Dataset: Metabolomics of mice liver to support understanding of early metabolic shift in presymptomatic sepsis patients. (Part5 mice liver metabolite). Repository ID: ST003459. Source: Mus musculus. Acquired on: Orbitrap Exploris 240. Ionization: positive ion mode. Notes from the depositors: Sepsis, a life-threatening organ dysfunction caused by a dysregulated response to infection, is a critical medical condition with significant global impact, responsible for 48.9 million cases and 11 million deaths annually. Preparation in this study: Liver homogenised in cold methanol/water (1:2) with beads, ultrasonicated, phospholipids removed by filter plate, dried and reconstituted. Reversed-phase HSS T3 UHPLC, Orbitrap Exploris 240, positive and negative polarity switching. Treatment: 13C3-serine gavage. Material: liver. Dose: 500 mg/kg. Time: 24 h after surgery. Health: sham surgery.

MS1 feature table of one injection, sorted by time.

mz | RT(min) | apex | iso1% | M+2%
392.228 | 7.89 | 5.3e5 | - | -
98.984 | 7.89 | 4.7e5 | - | -
382.837 | 7.89 | 2.4e5 | - | -
244.206 | 7.90 | 3.3e5 | - | -
783.573 | 7.91 | 8.9e5 | - | -
308.186 | 7.91 | 3.6e5 | - | -
369.384 | 7.91 | 3.3e5 | - | -
297.204 | 7.92 | 5.9e5 | - | -
197.154 | 7.92 | 3.4e5 | - | -
210.185 | 7.92 | 2.7e5 | - | -
202.180 | 7.93 | 8.2e5 | - | -
242.211 | 7.93 | 5.1e5 | - | -
764.523 | 7.93 | 2.2e5 | - | -
266.139 | 7.94 | 3.9e5 | - | -
304.175 | 7.94 | 1.6e5 | - | -
620.291 | 7.95 | 8.2e5 | - | -
396.274 | 7.95 | 3.9e5 | - | -
225.149 | 7.96 | 1.5e6 | - | -
376.298 | 7.96 | 5.9e5 | - | -
81.070 | 7.98 | 1.4e6 | - | -
139.148 | 7.98 | 1.3e6 | - | -
179.107 | 7.98 | 7.1e5 | - | -
177.127 | 7.98 | 5.2e5 | - | -
97.101 | 7.98 | 4.6e5 | - | -
277.179 | 7.98 | 3.3e5 | - | -
217.143 | 7.98 | 2.1e5 | - | -
309.204 | 7.99 | 5.2e5 | - | -
427.317 | 7.99 | 3.3e5 | - | -
187.148 | 7.99 | 3.1e5 | - | -
205.159 | 7.99 | 2.6e5 | - | -
87.084 | 7.99 | 2.3e5 | - | -
213.149 | 8.00 | 2.9e5 | - | -
207.174 | 8.00 | 1.7e5 | - | -
685.436 | 8.00 | 1.6e5 | - | -
209.154 | 8.01 | 1.2e6 | - | -
225.196 | 8.01 | 1.2e6 | - | -
228.268 | 8.01 | 7.0e5 | - | -
181.122 | 8.01 | 3.3e5 | - | -
285.206 | 8.01 | 3.1e5 | - | -
267.195 | 8.01 | 2.9e5 | - | -
339.214 | 8.02 | 2.2e5 | - | -
450.825 | 8.02 | 2.1e5 | - | -
318.281 | 8.03 | 4.2e5 | - | -
295.190 | 8.03 | 4.1e5 | - | -
299.062 | 8.03 | 3.2e5 | - | -
297.242 | 8.03 | 2.5e5 | - | -
213.185 | 8.03 | 2.1e5 | - | -
361.327 | 8.04 | 7.1e5 | - | -
359.316 | 8.04 | 4.1e5 | - | -
198.185 | 8.04 | 3.6e5 | - | -
288.290 | 8.06 | 9.3e5 | 18 | -
227.201 | 8.06 | 7.2e5 | - | -
384.275 | 8.06 | 3.1e5 | - | -
761.581 | 8.06 | 2.7e5 | - | -
210.185 | 8.06 | 2.5e5 | - | -
264.873 | 8.06 | 2.3e5 | - | -
764.522 | 8.06 | 2.3e5 | - | -
123.117 | 8.06 | 1.8e5 | - | -
302.269 | 8.07 | 1.4e6 | - | -
249.206 | 8.07 | 1.4e6 | 14 | -
446.254 | 8.07 | 7.5e5 | - | -
437.193 | 8.07 | 6.7e5 | - | -
119.086 | 8.07 | 6.0e5 | - | -
184.170 | 8.07 | 3.7e5 | - | -
319.175 | 8.07 | 3.3e5 | - | -
223.169 | 8.07 | 2.8e5 | - | -
341.305 | 8.07 | 2.7e5 | - | -
255.158 | 8.07 | 1.9e5 | - | -
217.106 | 8.07 | 1.7e5 | - | -
381.298 | 8.09 | 9.0e5 | 27 | -
219.138 | 8.09 | 7.8e5 | - | -
616.177 | 8.09 | 5.6e5 | - | -
173.154 | 8.09 | 3.7e5 | - | -
620.363 | 8.09 | 3.5e5 | - | -
271.188 | 8.09 | 2.8e5 | - | -
115.112 | 8.09 | 1.8e5 | - | -
254.212 | 8.10 | 4.6e5 | - | -
230.248 | 8.11 | 7.3e5 | - | -
214.253 | 8.11 | 5.0e5 | - | -
217.122 | 8.12 | 3.8e5 | - | -
283.188 | 8.12 | 3.2e5 | - | -
193.159 | 8.12 | 2.5e5 | - | -
225.128 | 8.12 | 2.3e5 | - | -
225.185 | 8.12 | 1.6e5 | - | -
175.148 | 8.12 | 1.6e5 | - | -
129.055 | 8.13 | 7.8e5 | - | -
189.112 | 8.13 | 6.8e5 | - | -
253.180 | 8.13 | 4.9e5 | - | -
143.070 | 8.13 | 4.3e5 | - | -
331.217 | 8.13 | 3.1e5 | - | -
111.044 | 8.13 | 2.8e5 | - | -
377.301 | 8.13 | 2.1e5 | - | -
209.154 | 8.14 | 1.6e6 | 15 | -
249.146 | 8.14 | 9.7e5 | - | -
706.328 | 8.14 | 4.7e5 | - | -
135.117 | 8.14 | 3.9e5 | - | -
200.237 | 8.14 | 2.8e5 | - | -
253.141 | 8.14 | 2.7e5 | - | -
149.132 | 8.14 | 2.3e5 | - | -
194.115 | 8.14 | 2.1e5 | - | -
